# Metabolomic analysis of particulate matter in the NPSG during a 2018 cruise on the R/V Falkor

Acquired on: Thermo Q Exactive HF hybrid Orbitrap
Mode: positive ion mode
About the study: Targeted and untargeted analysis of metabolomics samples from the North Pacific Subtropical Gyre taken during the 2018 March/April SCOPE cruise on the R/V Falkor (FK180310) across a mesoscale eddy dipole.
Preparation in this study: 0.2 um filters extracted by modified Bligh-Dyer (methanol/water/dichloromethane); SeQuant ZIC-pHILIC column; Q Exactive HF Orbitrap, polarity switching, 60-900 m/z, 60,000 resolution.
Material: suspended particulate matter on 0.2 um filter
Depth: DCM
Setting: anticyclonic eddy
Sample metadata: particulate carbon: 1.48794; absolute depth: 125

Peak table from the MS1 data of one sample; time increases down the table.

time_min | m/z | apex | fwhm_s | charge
20.33 | 98.991 | 6.9e4 | 23 | -
20.33 | 98.097 | 2.8e4 | 15 | -
20.35 | 72.081 | 1.9e5 | 357 | -
20.36 | 163.033 | 2.0e5 | 27 | -
20.36 | 80.980 | 1.1e5 | 28 | -
20.36 | 140.017 | 7.2e4 | 19 | -
20.36 | 614.794 | 4.0e4 | 9 | -
20.36 | 720.760 | 3.9e4 | 8 | -
20.36 | 313.143 | 2.8e4 | 48 | -
20.36 | 198.149 | 2.6e4 | 8 | -
20.38 | 122.547 | 8.6e4 | 20 | -
20.38 | 249.185 | 4.0e4 | 244 | -
20.38 | 83.536 | 4.0e4 | 34 | -
20.38 | 222.149 | 2.8e4 | 14 | -
20.38 | 178.123 | 2.8e4 | 22 | -
20.38 | 274.274 | 2.6e4 | 13 | -
20.39 | 165.114 | 3.0e4 | 7 | -
20.39 | 128.107 | 2.7e4 | 7 | -
20.41 | 94.547 | 8.2e4 | 6 | -
20.41 | 89.108 | 4.2e4 | 92 | -
20.42 | 148.967 | 5.4e4 | 9 | -
20.42 | 105.954 | 4.6e4 | 39 | -
20.42 | 152.047 | 4.5e4 | 215 | -
20.45 | 128.845 | 7.2e4 | 7 | -
20.45 | 188.948 | 5.3e4 | 8 | -
20.45 | 118.123 | 5.2e4 | 426 | -
20.45 | 112.087 | 3.9e4 | 5 | -
20.47 | 124.044 | 1.7e5 | 17 | -
20.47 | 229.950 | 5.1e4 | 8 | -
20.50 | 129.031 | 1.3e5 | 7 | -
20.50 | 251.126 | 7.5e4 | 10 | -
20.50 | 297.131 | 6.0e4 | 15 | -
20.51 | 128.877 | 9.4e4 | 5 | -
20.51 | 652.758 | 5.5e4 | 6 | -
20.51 | 90.526 | 5.5e4 | 28 | -
20.53 | 242.914 | 2.2e5 | 24 | -
20.53 | 161.999 | 1.9e5 | 25 | -
20.53 | 227.301 | 7.1e4 | 9 | -
20.53 | 369.188 | 4.5e4 | 11 | -
20.54 | 121.966 | 1.4e5 | 5 | -
20.54 | 80.948 | 1.2e5 | 19 | -
20.54 | 184.920 | 6.4e4 | 15 | -
20.54 | 325.162 | 5.6e4 | 9 | -
20.54 | 271.153 | 4.6e4 | 14 | -
20.56 | 160.965 | 1.4e5 | 38 | -
20.56 | 327.141 | 1.1e5 | 7 | -
20.56 | 334.944 | 7.4e4 | 16 | -
20.57 | 352.876 | 1.2e5 | 29 | -
20.57 | 158.154 | 7.2e4 | 17 | -
20.57 | 334.898 | 7.2e4 | 12 | -
20.59 | 266.929 | 1.4e5 | 29 | -
20.59 | 214.939 | 1.4e5 | 35 | -
20.59 | 283.115 | 1.2e5 | 21 | -
20.59 | 248.931 | 8.6e4 | 10 | -
20.59 | 120.940 | 8.1e4 | 10 | -
20.59 | 311.146 | 7.2e4 | 23 | -
20.61 | 254.932 | 1.5e5 | 33 | -
20.61 | 267.121 | 1.1e5 | 24 | -
20.61 | 70.066 | 8.2e4 | 6 | -
20.61 | 341.157 | 6.4e4 | 14 | -
20.62 | 186.912 | 9.4e4 | 17 | -
20.62 | 426.850 | 7.5e4 | 11 | -
20.64 | 332.869 | 1.8e5 | 34 | -
20.64 | 129.061 | 1.1e5 | 13 | -
20.64 | 234.077 | 1.1e5 | 37 | -
20.64 | 591.358 | 1.1e5 | 5 | -
20.64 | 376.860 | 6.7e4 | 7 | -
20.65 | 65.020 | 9.9e4 | 13 | -
20.65 | 95.049 | 9.0e4 | 30 | -
20.66 | 372.893 | 2.1e5 | 62 | -
20.68 | 255.120 | 8.8e4 | 7 | -
20.68 | 111.056 | 6.0e4 | 10 | -
20.70 | 231.116 | 1.8e5 | 23 | -
20.70 | 128.876 | 1.6e5 | 6 | -
20.70 | 142.967 | 1.3e5 | 13 | -
20.70 | 226.905 | 1.3e5 | 31 | -
20.70 | 782.739 | 1.2e5 | 21 | -
20.70 | 571.811 | 1.1e5 | 17 | -
20.70 | 211.094 | 1.1e5 | 23 | -
20.70 | 269.136 | 1.0e5 | 29 | -
20.70 | 212.033 | 9.1e4 | 21 | -
20.70 | 170.117 | 7.2e4 | 5 | -
20.71 | 531.817 | 1.7e5 | 37 | -
20.71 | 591.859 | 1.5e5 | 5 | -
20.71 | 532.814 | 1.4e5 | 15 | -
20.71 | 128.846 | 1.3e5 | 7 | -
20.71 | 454.843 | 9.9e4 | 21 | -
20.71 | 149.117 | 8.2e4 | 110 | -
20.72 | 780.837 | 7.1e4 | 8 | -
20.74 | 85.077 | 7.3e4 | 8 | -
20.75 | 235.850 | 1.1e5 | 19 | -
20.75 | 119.090 | 9.2e4 | 236 | -
20.75 | 382.867 | 8.9e4 | 11 | -
20.75 | 783.778 | 7.7e4 | 8 | -
20.77 | 60.064 | 1.3e5 | 23 | -
20.77 | 706.842 | 1.1e5 | 12 | -
20.77 | 329.157 | 1.1e5 | 33 | -
20.79 | 652.758 | 1.1e5 | 15 | -
20.79 | 84.964 | 9.7e4 | 20 | -
20.79 | 113.071 | 8.9e4 | 12 | -
20.80 | 124.087 | 1.7e5 | 55 | -
20.80 | 442.863 | 1.3e5 | 22 | -
20.80 | 443.905 | 1.2e5 | 14 | -
20.80 | 773.756 | 8.0e4 | 7 | -
20.81 | 440.830 | 1.9e5 | 37 | -
20.81 | 400.870 | 1.8e5 | 30 | -
20.81 | 128.845 | 1.7e5 | 16 | -
20.81 | 544.828 | 1.5e5 | 16 | -
20.81 | 60.056 | 1.1e5 | 41 | -
20.81 | 666.820 | 1.1e5 | 6 | -
20.81 | 84.056 | 1.1e5 | 15 | -
20.83 | 227.300 | 1.5e5 | 7 | -
20.83 | 128.877 | 1.4e5 | 11 | -
20.83 | 341.157 | 1.3e5 | 4 | -
20.83 | 537.875 | 1.2e5 | 8 | -
20.83 | 237.110 | 1.1e5 | 16 | -
20.83 | 111.040 | 8.9e4 | 21 | -
20.86 | 678.816 | 1.7e5 | 8 | -
20.86 | 506.874 | 1.2e5 | 11 | -
20.89 | 116.071 | 7.7e4 | 13 | -
20.90 | 398.841 | 1.5e5 | 15 | -
20.92 | 102.034 | 1.9e5 | 143 | -
20.92 | 73.532 | 1.2e5 | 10 | -
20.92 | 780.837 | 1.2e5 | 4 | -
20.92 | 540.348 | 1.1e5 | 14 | -
20.92 | 216.086 | 1.0e5 | 18 | -
20.93 | 94.547 | 1.5e5 | 26 | -
20.93 | 237.146 | 7.7e4 | 8 | -
20.95 | 740.817 | 1.5e5 | 13 | -
20.95 | 613.841 | 1.1e5 | 11 | -
20.95 | 139.095 | 9.3e4 | 8 | -
20.96 | 128.990 | 1.1e5 | 12 | -
20.98 | 615.311 | 8.8e4 | 6 | -
20.99 | 227.299 | 1.9e5 | 9 | -
20.99 | 622.859 | 1.3e5 | 18 | -
21.01 | 480.821 | 1.5e5 | 48 | -
21.01 | 421.870 | 1.3e5 | 5 | -
21.01 | 84.964 | 1.3e5 | 12 | -
21.01 | 142.967 | 1.1e5 | 10 | -
21.01 | 271.115 | 8.9e4 | 12 | -
21.01 | 88.113 | 7.8e4 | 11 | -
21.02 | 529.357 | 9.0e4 | 5 | -
21.04 | 666.822 | 1.1e5 | 10 | -
21.04 | 772.285 | 1.0e5 | 6 | -
21.05 | 846.746 | 1.4e5 | 9 | -
21.05 | 834.285 | 1.3e5 | 7 | 2
21.05 | 123.007 | 1.1e5 | 14 | -
21.05 | 329.157 | 9.4e4 | 4 | -
21.05 | 316.907 | 8.8e4 | 8 | -
21.07 | 560.858 | 1.7e5 | 6 | -
21.07 | 616.815 | 1.4e5 | 15 | -
21.07 | 635.321 | 1.2e5 | 6 | -
21.07 | 183.102 | 1.1e5 | 7 | -
21.07 | 214.940 | 1.0e5 | 19 | -
21.07 | 438.864 | 1.0e5 | 38 | -
21.07 | 765.741 | 9.7e4 | 5 | -
21.07 | 109.065 | 8.9e4 | 16 | -
21.08 | 602.849 | 2.2e5 | 21 | -
21.08 | 129.062 | 1.8e5 | 38 | -
21.08 | 657.302 | 8.4e4 | 11 | -
21.10 | 444.855 | 1.8e5 | 26 | -
21.10 | 593.330 | 1.7e5 | 13 | -
21.10 | 750.804 | 9.6e4 | 18 | -
21.11 | 504.837 | 2.2e5 | 62 | -
21.11 | 622.858 | 1.7e5 | 25 | -
21.11 | 773.755 | 1.7e5 | 22 | -
21.11 | 580.367 | 1.4e5 | 9 | -
21.11 | 845.276 | 1.2e5 | 12 | -
21.11 | 60.064 | 9.0e4 | 9 | -
21.13 | 113.108 | 1.6e5 | 11 | -
21.13 | 194.118 | 1.1e5 | 10 | -
21.14 | 60.056 | 1.4e5 | 6 | -
21.14 | 677.313 | 1.3e5 | 12 | -
21.14 | 822.746 | 1.3e5 | 5 | -
21.14 | 615.311 | 1.0e5 | 5 | -
21.16 | 542.320 | 1.6e5 | 7 | -
21.16 | 708.812 | 1.2e5 | 9 | -
21.17 | 253.932 | 2.1e5 | 24 | -
21.17 | 267.120 | 1.4e5 | 10 | -
21.17 | 571.810 | 1.2e5 | 9 | -
21.17 | 768.780 | 1.2e5 | 5 | -
21.17 | 606.294 | 1.2e5 | 5 | -
21.19 | 783.778 | 1.6e5 | 28 | -
21.19 | 794.804 | 1.5e5 | 22 | -
21.19 | 549.804 | 1.3e5 | 4 | -
21.19 | 529.357 | 1.2e5 | 9 | -
21.19 | 203.956 | 1.2e5 | 11 | -
21.19 | 549.367 | 9.9e4 | 5 | -
21.19 | 253.963 | 9.7e4 | 5 | -
21.20 | 186.957 | 2.2e5 | 23 | -
21.20 | 213.939 | 1.9e5 | 33 | -
21.20 | 731.764 | 1.7e5 | 9 | -
21.20 | 714.768 | 1.6e5 | 21 | -
21.20 | 421.871 | 1.4e5 | 7 | -
21.20 | 755.816 | 1.3e5 | 16 | -
21.20 | 660.780 | 1.3e5 | 22 | -
21.21 | 630.783 | 2.1e5 | 24 | -
21.21 | 805.760 | 1.4e5 | 12 | -
21.21 | 330.877 | 1.4e5 | 9 | -
21.21 | 784.746 | 1.2e5 | 4 | -
